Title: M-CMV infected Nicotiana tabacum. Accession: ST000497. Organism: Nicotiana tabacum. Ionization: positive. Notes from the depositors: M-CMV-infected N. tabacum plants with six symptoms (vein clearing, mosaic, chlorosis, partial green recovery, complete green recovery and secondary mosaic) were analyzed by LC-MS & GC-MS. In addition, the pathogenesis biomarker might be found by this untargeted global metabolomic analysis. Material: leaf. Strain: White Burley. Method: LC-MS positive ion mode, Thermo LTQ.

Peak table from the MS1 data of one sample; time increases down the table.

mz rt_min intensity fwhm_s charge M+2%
266.2 3.47 2.4e4 3 - -
380.3 3.47 1.4e4 4 - -
457.6 3.47 1.4e4 4 - -
508.3 3.47 1.4e4 4 - -
267.2 3.47 1.4e4 5 - -
435.3 3.47 1.3e4 4 - -
379.2 3.48 2.3e4 2 - -
377.2 3.48 2.0e4 4 - -
407.5 3.48 1.6e4 4 - -
384.3 3.48 1.5e4 2 - -
106.9 3.48 1.5e4 32 - -
231.7 3.49 4.6e4 4 - -
482.2 3.49 4.3e4 3 - -
378.1 3.49 4.1e4 2 - -
288.2 3.49 2.7e4 4 - -
383.4 3.49 2.6e4 2 - -
361.3 3.49 1.8e4 2 - -
126.1 3.49 1.4e4 17 - -
487.4 3.49 3.9e4 3 1 -
404.4 3.49 1.3e4 6 - -
538.1 3.50 5.8e4 2 1 -
295.9 3.50 4.9e4 6 - -
88.1 3.50 4.8e4 18 - -
232.1 3.50 4.4e4 4 - -
206.1 3.50 2.6e4 10 - -
176.1 3.50 2.0e4 9 - -
233.2 3.50 1.9e4 8 - -
260.1 3.50 1.7e4 4 - -
177.1 3.50 1.4e4 11 - -
342.2 3.50 1.3e4 6 - -
84.0 3.51 5.8e4 21 - -
118.0 3.51 5.3e4 23 - -
90.1 3.51 5.0e4 79 - -
292.3 3.51 3.6e4 2 - -
544.5 3.51 1.7e4 1 - -
127.1 3.51 1.7e4 48 - -
513.7 3.51 1.6e4 6 - -
366.3 3.51 1.6e4 4 - -
514.4 3.51 1.6e4 13 - -
257.5 3.51 1.3e4 4 - -
82.4 3.52 1.9e4 5 - -
331.2 3.52 2.9e4 5 - -
514.1 3.52 2.5e4 3 1 28
305.2 3.53 5.9e4 2 - -
85.1 3.53 3.1e4 21 - -
306.2 3.53 2.4e4 3 - -
322.0 3.53 2.3e4 2 - -
519.5 3.53 2.2e4 2 - -
327.2 3.53 1.8e4 5 - -
393.5 3.53 1.7e4 3 - -
447.6 3.53 1.3e4 7 - -
533.1 3.54 1.3e4 3 - -
569.5 3.55 6.5e4 3 1 15
94.2 3.55 4.9e4 12 - -
395.4 3.55 2.0e4 4 - -
821.1 3.55 1.6e4 3 1 -
396.3 3.55 1.3e4 4 - -
777.0 3.55 3.1e4 1 - -
335.4 3.55 3.1e4 2 - -
667.8 3.55 3.0e4 1 - -
479.6 3.56 2.2e4 2 - -
511.2 3.56 2.0e4 3 - -
743.8 3.56 1.7e4 3 - -
292.3 3.57 2.0e4 3 - -
518.3 3.57 2.0e4 4 - -
510.4 3.57 1.9e4 4 - -
290.2 3.57 1.4e4 3 - -
344.4 3.57 6.6e4 2 1 -
839.3 3.57 2.3e4 2 - -
840.4 3.57 2.1e4 2 - -
358.3 3.57 2.1e4 2 - -
294.2 3.57 2.0e4 2 - -
328.2 3.57 1.5e4 8 - -
498.2 3.57 1.4e4 3 - -
830.5 3.57 1.3e4 3 - -
320.3 3.57 1.3e4 6 - -
613.1 3.58 4.9e4 2 1 -
406.2 3.58 3.4e4 4 - -
299.2 3.58 2.9e4 3 - -
313.2 3.58 2.4e4 2 - -
92.3 3.58 2.3e4 6 - -
355.3 3.58 1.8e4 4 - -
499.4 3.58 1.7e4 1 - -
448.0 3.59 4.8e4 2 - -
411.4 3.59 3.0e4 2 - -
226.2 3.59 3.0e4 8 - -
617.3 3.59 2.7e4 3 1 -
581.2 3.59 2.4e4 3 1 -
303.4 3.59 2.3e4 4 - -
312.0 3.59 2.2e4 3 - -
619.5 3.59 2.2e4 3 - -
616.3 3.59 2.0e4 4 - -
221.1 3.59 2.0e4 3 - -
293.3 3.59 1.8e4 3 - -
451.3 3.59 1.5e4 4 - -
351.3 3.59 1.5e4 5 - -
599.9 3.59 1.5e4 5 - -
643.0 3.59 1.4e4 5 - -
647.4 3.59 1.4e4 2 - -
503.5 3.59 1.4e4 6 - -
235.0 3.59 6.6e4 2 - -
316.2 3.59 5.2e4 3 1 -
757.5 3.59 4.9e4 3 - -
346.5 3.59 2.8e4 2 - -
517.2 3.59 2.4e4 3 - -
714.7 3.59 2.3e4 5 - -
505.8 3.59 2.3e4 2 - -
606.0 3.59 1.8e4 2 - -
282.2 3.59 1.6e4 3 - -
284.2 3.59 1.6e4 8 - -
573.5 3.59 1.6e4 11 - -
597.1 3.60 4.5e4 2 - -
412.7 3.60 4.1e4 2 - -
240.1 3.60 3.8e4 4 - -
598.1 3.60 3.0e4 3 - -
407.3 3.60 2.1e4 3 - -
333.1 3.60 2.0e4 6 - -
599.0 3.60 2.0e4 2 - -
497.1 3.60 1.8e4 2 - -
348.4 3.60 1.8e4 6 - -
563.4 3.60 1.7e4 3 - -
343.7 3.60 1.6e4 4 - -
760.1 3.60 1.6e4 6 1 -
347.3 3.60 1.5e4 4 - -
483.4 3.60 1.5e4 4 - -
324.3 3.60 1.4e4 7 - -
870.7 3.60 1.3e4 2 - -
595.1 3.61 7.1e4 2 1 -
579.2 3.61 6.6e4 2 - -
447.0 3.61 6.2e4 3 - -
415.3 3.61 5.9e4 2 - -
413.4 3.61 5.6e4 2 - -
448.9 3.61 5.1e4 3 - -
475.5 3.61 4.7e4 6 - -
580.3 3.61 4.3e4 3 1 -
331.4 3.61 4.2e4 2 - -
375.4 3.61 3.9e4 3 - -
228.1 3.61 3.8e4 3 - -
329.4 3.61 3.6e4 4 - -
409.4 3.61 3.5e4 1 - -
450.3 3.61 3.4e4 3 - -
407.9 3.61 3.3e4 2 - -
330.3 3.61 3.1e4 2 - -
414.4 3.61 2.8e4 3 - -
457.2 3.61 2.8e4 2 - -
513.6 3.61 2.7e4 3 - -
445.2 3.61 2.7e4 4 - -
337.2 3.61 2.5e4 3 - -
298.1 3.61 2.5e4 4 - -
578.1 3.61 2.4e4 3 - -
417.4 3.61 2.3e4 2 - -
371.2 3.61 2.3e4 3 - -
456.3 3.61 2.2e4 4 - -
352.3 3.61 2.2e4 4 - -
314.2 3.61 2.1e4 5 - -
289.2 3.61 1.8e4 3 - -
441.3 3.61 1.8e4 3 - -
268.2 3.61 1.8e4 2 - -
547.6 3.61 1.7e4 2 - -
452.5 3.61 1.5e4 3 - -
321.2 3.61 1.5e4 3 - -
465.5 3.61 1.3e4 5 - -
195.4 3.61 6.7e4 2 - -
165.2 3.61 6.4e4 2 - -
610.3 3.61 6.1e4 3 - -
449.5 3.61 5.8e4 2 - -
594.2 3.61 4.8e4 4 - -
416.3 3.61 4.7e4 3 - -
405.2 3.61 4.0e4 2 - -
717.7 3.61 3.0e4 2 1 -
227.2 3.61 2.8e4 3 - -
593.1 3.61 2.8e4 2 - -
332.3 3.61 2.7e4 6 - -
471.5 3.61 2.7e4 3 - -
430.4 3.61 2.6e4 3 - -
338.3 3.61 2.2e4 3 - -
340.2 3.61 2.1e4 2 - -
401.3 3.61 2.0e4 4 - -
634.5 3.61 2.0e4 3 - -
798.6 3.61 2.0e4 2 - -
254.2 3.61 1.9e4 3 - -
487.5 3.61 1.9e4 2 - -
320.0 3.61 1.8e4 3 - -
341.4 3.61 1.8e4 6 - -
564.2 3.61 1.7e4 3 - -
432.3 3.61 1.6e4 4 - -
886.4 3.61 1.6e4 3 - -
470.3 3.61 1.5e4 8 - -
648.3 3.61 1.5e4 2 - -
467.2 3.61 1.4e4 6 - -
419.3 3.61 1.4e4 5 - -
134.1 3.62 6.9e4 4 - -
615.1 3.62 2.1e4 4 - -
601.1 3.62 2.0e4 2 - -
819.3 3.62 1.6e4 2 - -
457.7 3.62 1.5e4 3 - -
319.4 3.62 1.5e4 3 - -
357.3 3.63 3.7e4 2 - -
140.1 3.63 2.4e4 2 - -
482.1 3.63 2.4e4 2 - -
